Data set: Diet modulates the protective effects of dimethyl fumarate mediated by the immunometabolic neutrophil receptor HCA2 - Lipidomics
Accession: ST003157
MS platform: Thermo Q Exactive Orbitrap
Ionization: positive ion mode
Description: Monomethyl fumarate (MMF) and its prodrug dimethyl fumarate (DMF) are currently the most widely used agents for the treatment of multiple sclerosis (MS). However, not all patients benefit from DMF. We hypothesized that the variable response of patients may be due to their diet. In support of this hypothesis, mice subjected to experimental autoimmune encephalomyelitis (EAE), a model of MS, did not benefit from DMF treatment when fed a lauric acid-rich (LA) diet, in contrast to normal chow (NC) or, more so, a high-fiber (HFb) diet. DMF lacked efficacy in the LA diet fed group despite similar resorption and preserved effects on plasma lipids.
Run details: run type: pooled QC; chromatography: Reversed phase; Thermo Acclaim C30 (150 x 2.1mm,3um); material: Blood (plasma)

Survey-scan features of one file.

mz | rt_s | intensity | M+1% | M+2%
976.6307 | 963 | 1.6e5 | 70 | -
829.2668 | 965 | 4.8e5 | 84 | 78
830.6634 | 965 | 3.8e5 | - | -
827.6709 | 965 | 2.2e5 | - | -
797.6281 | 965 | 1.6e5 | - | -
669.6180 | 970 | 2.2e5 | 50 | -
915.7054 | 972 | 4.9e5 | 79 | -
832.6201 | 972 | 2.9e5 | 53 | -
577.5174 | 972 | 2.4e5 | 38 | -
854.6006 | 972 | 1.8e5 | - | -
820.6627 | 974 | 8.0e6 | 53 | 16
810.6367 | 974 | 1.1e6 | 48 | -
888.6465 | 974 | 2.0e5 | - | -
780.6698 | 975 | 3.5e6 | 53 | 20
798.6808 | 975 | 3.1e6 | 50 | 12
852.6850 | 975 | 1.7e6 | - | -
618.6175 | 975 | 1.4e6 | 54 | 10
876.6820 | 975 | 7.8e5 | 57 | -
619.5254 | 975 | 6.8e5 | 50 | -
784.6201 | 975 | 6.1e5 | 45 | -
671.5572 | 975 | 5.4e5 | 54 | -
737.5687 | 975 | 5.2e5 | 48 | -
732.6133 | 975 | 4.8e5 | 56 | -
600.6059 | 975 | 2.0e5 | - | -
830.7051 | 977 | 1.0e6 | 63 | 18
1258.0745 | 977 | 9.4e5 | 93 | -
668.6517 | 977 | 9.2e5 | 36 | -
1459.2055 | 977 | 8.8e5 | 92 | 45
758.6040 | 977 | 7.8e5 | 54 | -
834.6357 | 977 | 5.9e5 | 42 | -
1310.1018 | 977 | 5.1e5 | 99 | 45
631.5628 | 977 | 4.1e5 | - | -
579.5325 | 977 | 2.6e5 | - | -
616.6021 | 977 | 2.4e5 | - | -
666.6013 | 977 | 2.3e5 | 59 | -
566.8882 | 977 | 1.9e5 | - | -
650.6446 | 977 | 1.7e5 | - | -
1051.8123 | 977 | 1.6e5 | - | -
1316.0560 | 978 | 3.7e6 | 86 | 42
828.6797 | 978 | 1.6e6 | - | -
1284.0875 | 978 | 1.0e6 | 76 | 46
865.4977 | 978 | 9.4e5 | 43 | 21
933.4858 | 978 | 8.1e5 | 60 | -
797.5091 | 978 | 8.0e5 | 41 | -
1300.9250 | 978 | 6.8e5 | 127 | -
746.5108 | 978 | 5.4e5 | 55 | -
605.5468 | 978 | 5.1e5 | 38 | -
880.6729 | 978 | 5.0e5 | 72 | -
670.5945 | 978 | 4.4e5 | - | -
325.0164 | 978 | 4.3e5 | 32 | -
325.2671 | 978 | 3.8e5 | - | -
1368.0708 | 978 | 3.8e5 | 111 | -
1302.2486 | 978 | 3.7e5 | - | -
743.5378 | 978 | 2.8e5 | - | -
875.7123 | 978 | 2.6e5 | - | -
998.7562 | 978 | 2.4e5 | - | -
645.6170 | 978 | 2.4e5 | - | -
1069.4612 | 978 | 2.4e5 | - | -
923.4563 | 978 | 2.3e5 | - | -
1059.4304 | 978 | 2.2e5 | - | -
544.4691 | 978 | 1.8e5 | - | -
780.5853 | 978 | 1.8e5 | - | -
607.3886 | 978 | 1.7e5 | - | -
729.5230 | 980 | 2.5e6 | 46 | 11
661.4776 | 980 | 1.4e6 | 43 | -
684.6098 | 980 | 1.3e6 | 50 | 12
698.6013 | 980 | 1.3e6 | 47 | -
697.6059 | 980 | 1.0e6 | - | -
719.4944 | 980 | 8.8e5 | 31 | 27
656.6276 | 980 | 8.3e5 | - | -
1299.9221 | 980 | 7.8e5 | 126 | -
645.5430 | 980 | 7.0e5 | 54 | -
656.6555 | 980 | 5.6e5 | - | -
712.6433 | 980 | 5.3e5 | 39 | -
851.6684 | 980 | 4.4e5 | - | -
661.6106 | 980 | 3.5e5 | - | -
855.4698 | 980 | 2.7e5 | - | -
439.3443 | 980 | 2.7e5 | - | -
640.5850 | 980 | 2.3e5 | - | -
1323.9794 | 980 | 2.0e5 | - | -
882.4897 | 980 | 2.0e5 | - | -
839.6721 | 980 | 1.9e5 | - | -
665.4589 | 980 | 1.6e5 | - | -
467.4081 | 982 | 8.6e6 | 30 | 7
411.3453 | 982 | 2.9e6 | 28 | -
878.6974 | 982 | 2.6e6 | 50 | 10
827.6987 | 982 | 1.1e6 | - | -
776.6502 | 982 | 1.1e6 | 62 | 20
1001.4716 | 982 | 3.7e5 | - | -
1242.0766 | 982 | 3.6e5 | 81 | -
786.6343 | 982 | 2.1e5 | - | -
727.6212 | 982 | 2.1e5 | - | -
1326.0996 | 984 | 2.7e6 | 83 | 47
808.6204 | 984 | 8.1e5 | 61 | -
1216.0649 | 984 | 7.5e5 | 73 | 35
1220.0370 | 984 | 6.5e5 | 66 | 25
603.5309 | 984 | 3.6e5 | - | -
900.6790 | 984 | 2.4e5 | 57 | 26
654.6377 | 984 | 2.1e5 | - | -
830.6020 | 984 | 1.9e5 | 60 | -
